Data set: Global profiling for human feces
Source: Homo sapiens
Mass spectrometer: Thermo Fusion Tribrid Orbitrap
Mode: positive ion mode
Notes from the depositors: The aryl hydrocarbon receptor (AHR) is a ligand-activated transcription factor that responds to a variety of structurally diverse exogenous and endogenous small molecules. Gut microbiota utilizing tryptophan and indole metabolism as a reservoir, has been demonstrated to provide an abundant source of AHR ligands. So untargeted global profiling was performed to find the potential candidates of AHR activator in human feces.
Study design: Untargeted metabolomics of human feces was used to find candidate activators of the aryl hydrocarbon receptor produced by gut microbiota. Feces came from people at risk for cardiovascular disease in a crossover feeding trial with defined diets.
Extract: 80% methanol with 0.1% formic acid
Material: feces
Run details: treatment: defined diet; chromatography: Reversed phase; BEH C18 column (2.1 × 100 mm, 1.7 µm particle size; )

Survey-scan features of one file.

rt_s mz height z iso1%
436 531.8173 9.2e5 2 50
436 523.3040 7.5e5 2 51
436 456.7723 5.8e5 2 50
436 465.2857 5.3e5 2 42
436 265.1434 2.8e5 - -
436 448.2592 2.7e5 - -
436 510.2929 1.3e5 - -
437 540.3306 5.6e5 2 61
438 339.1915 8.0e5 - -
438 403.7397 6.4e5 - -
438 532.8254 6.2e5 2 49
438 395.2264 5.3e5 - -
438 541.3386 4.8e5 2 55
438 524.3120 4.6e5 2 47
438 175.1482 1.8e5 - -
438 347.1854 1.3e5 - -
438 411.7267 1.3e5 - -
440 370.7355 1.8e6 2 39
440 362.2223 1.3e6 2 34
440 379.2488 8.5e5 2 37
440 175.0285 1.6e5 - -
440 279.2067 1.3e5 - -
440 547.3301 1.1e5 - -
441 445.7501 9.3e5 - -
441 437.2370 4.8e5 - -
441 211.1329 4.3e5 - -
441 119.0857 2.9e5 - -
441 183.0146 1.7e5 - -
441 259.1078 1.7e5 - -
441 447.2127 1.3e5 - -
442 182.0813 1.9e6 1 10
442 136.0759 1.2e6 1 9
442 417.1809 5.5e5 1 29
442 418.2337 1.0e5 - -
442 319.1653 9.8e4 - -
443 484.7842 1.9e6 2 41
443 412.7461 1.8e6 2 41
443 476.2711 1.3e6 2 40
443 421.2597 1.1e6 2 37
443 404.2328 9.4e5 2 56
443 297.1121 6.1e5 1 19
443 484.2534 5.3e5 2 52
443 492.7712 3.2e5 2 38
443 492.2396 2.9e5 - -
443 200.1281 2.6e5 - -
443 299.1601 1.7e5 - -
443 415.2236 1.1e5 - -
443 343.1175 9.9e4 - -
443 213.1485 9.4e4 - -
445 545.3170 8.3e5 2 54
445 309.2059 2.0e5 - -
445 295.1077 2.0e5 - -
445 332.1393 1.1e5 - -
446 553.8303 1.0e6 2 57
446 562.3436 7.9e5 2 59
446 554.8382 6.7e5 2 54
446 563.3514 6.3e5 2 60
446 487.2987 4.7e5 - -
446 468.2494 3.6e5 1 29
446 478.7854 3.6e5 2 60
446 462.7711 3.2e5 - -
446 395.2905 1.7e5 - -
446 195.0652 1.1e5 - -
446 564.8214 9.4e4 2 74
447 355.1175 1.5e6 1 21
447 391.1388 3.2e5 - -
447 255.0651 3.2e5 - -
447 261.1121 1.1e5 - -
448 241.1434 1.4e5 - -
449 425.7525 6.0e5 - -
449 417.2394 3.4e5 - -
449 267.1591 1.8e5 - -
449 178.2801 1.1e5 - -
449 399.7380 1.1e5 - -
449 263.1277 1.1e5 - -
451 182.0812 1.7e6 - -
451 392.7486 1.3e6 2 41
451 313.1070 1.2e6 1 19
451 384.2353 8.3e5 - -
451 401.2619 8.2e5 - -
451 295.0964 5.4e5 - -
451 467.7633 5.3e5 2 42
451 216.1594 2.2e5 - -
452 142.1228 1.2e6 1 8
452 191.1067 1.0e6 - -
452 209.1172 9.9e5 1 11
452 109.1014 6.1e5 - -
452 181.1223 6.0e5 - -
452 137.0962 5.5e5 - -
452 227.1278 5.4e5 - -
452 165.0911 4.5e5 - -
452 163.1118 3.6e5 - -
452 153.1275 2.5e5 - -
452 183.1016 2.1e5 - -
452 353.1020 2.0e5 - -
452 262.1649 1.8e5 - -
452 514.2529 1.7e5 - -
452 155.1067 1.4e5 - -
453 434.7591 1.4e6 2 41
453 506.7973 1.3e6 2 41
453 575.8434 1.3e6 2 55
453 584.3566 1.1e6 2 63
453 443.2728 1.1e6 2 36
453 567.3301 1.0e6 2 66
453 340.1754 8.6e5 1 18
453 426.2459 7.2e5 1 13
453 301.1546 6.9e5 - -
453 498.2843 6.7e5 2 51
453 166.0863 5.5e5 - -
453 506.2663 4.0e5 2 41
453 273.1597 3.2e5 - -
453 343.1322 2.6e5 - -
453 514.7842 2.3e5 - -
453 586.8344 1.4e5 - -
453 278.2115 9.5e4 - -
454 165.1275 4.5e5 - -
454 229.1434 4.2e5 - -
454 247.1540 1.4e5 - -
456 465.2795 1.7e6 2 47
456 147.1169 6.7e5 - -
456 211.1328 5.6e5 - -
456 193.1223 5.2e5 - -
456 486.2711 5.1e5 1 22
456 175.1118 2.5e5 - -
456 281.1020 2.4e5 - -
456 500.7986 2.4e5 - -
456 123.1170 1.6e5 - -
456 269.1355 1.1e5 - -
457 95.0858 6.1e5 - -
457 157.1224 1.5e5 - -
457 219.1744 1.4e5 - -
457 351.1913 1.1e5 - -
457 147.0806 1.0e5 - -
458 606.8715 8.4e5 - -
458 289.1546 8.1e5 1 19
458 447.7658 5.1e5 - -
458 439.2526 2.4e5 - -
458 322.1761 1.7e5 - -
460 597.8565 1.5e6 2 58
460 589.3432 1.1e6 2 63
460 470.7739 9.1e5 - -
460 489.7764 4.3e5 2 40
460 272.1281 2.2e5 - -
461 229.0495 1.9e6 1 15
461 487.8008 1.7e6 2 34
461 528.8105 9.4e5 2 43
461 520.2974 3.9e5 2 72
461 528.2792 2.5e5 - -
461 362.2074 1.2e5 - -
462 606.3698 1.5e6 1 48
462 414.7616 1.2e6 2 37
462 423.2749 9.6e5 2 38
462 598.8630 6.1e5 2 51
462 406.2484 5.6e5 - -
462 590.3495 4.4e5 2 50
462 607.8791 3.5e5 - -
462 315.1226 3.4e5 - -
462 608.8474 1.6e5 2 76
462 287.2004 1.3e5 - -
463 267.1227 1.2e6 - -
463 456.7723 9.8e5 1 13
463 465.2859 8.9e5 2 43
463 448.2590 4.1e5 - -
463 408.1653 3.4e5 1 20
463 355.1176 1.6e5 - -
463 173.1173 1.2e5 - -
464 504.3197 1.9e6 2 54
464 487.7943 6.3e5 - -
464 373.1281 4.6e5 1 27
466 249.1121 2.8e5 - -
466 207.1016 2.1e5 - -
466 241.1434 2.0e5 - -
466 223.1329 1.5e5 - -
466 335.1601 1.4e5 - -
466 304.1179 1.3e5 - -
467 619.8697 2.1e6 2 60
467 611.3565 1.7e6 2 59
467 420.2492 5.7e5 1 20
467 630.8606 2.5e5 2 64
467 276.1629 2.3e5 - -
467 323.1965 1.4e5 - -
467 290.1423 1.3e5 - -
467 486.2711 9.8e4 - -
468 450.2746 1.2e6 2 51
468 186.2217 3.5e5 - -
468 313.1070 2.1e5 - -
469 492.2853 1.3e6 2 46
469 550.8236 8.0e5 2 46
469 542.3107 3.2e5 - -
469 511.7896 2.6e5 - -
469 339.1914 2.4e5 - -
469 452.2777 1.8e5 - -
469 443.7645 1.6e5 - -
469 295.0964 1.0e5 - -
471 611.3440 6.6e5 1 35
471 301.1547 5.3e5 - -
471 488.2392 4.9e5 1 25
471 303.1339 3.4e5 1 16
471 273.1597 2.1e5 - -
471 293.2111 2.0e5 - -
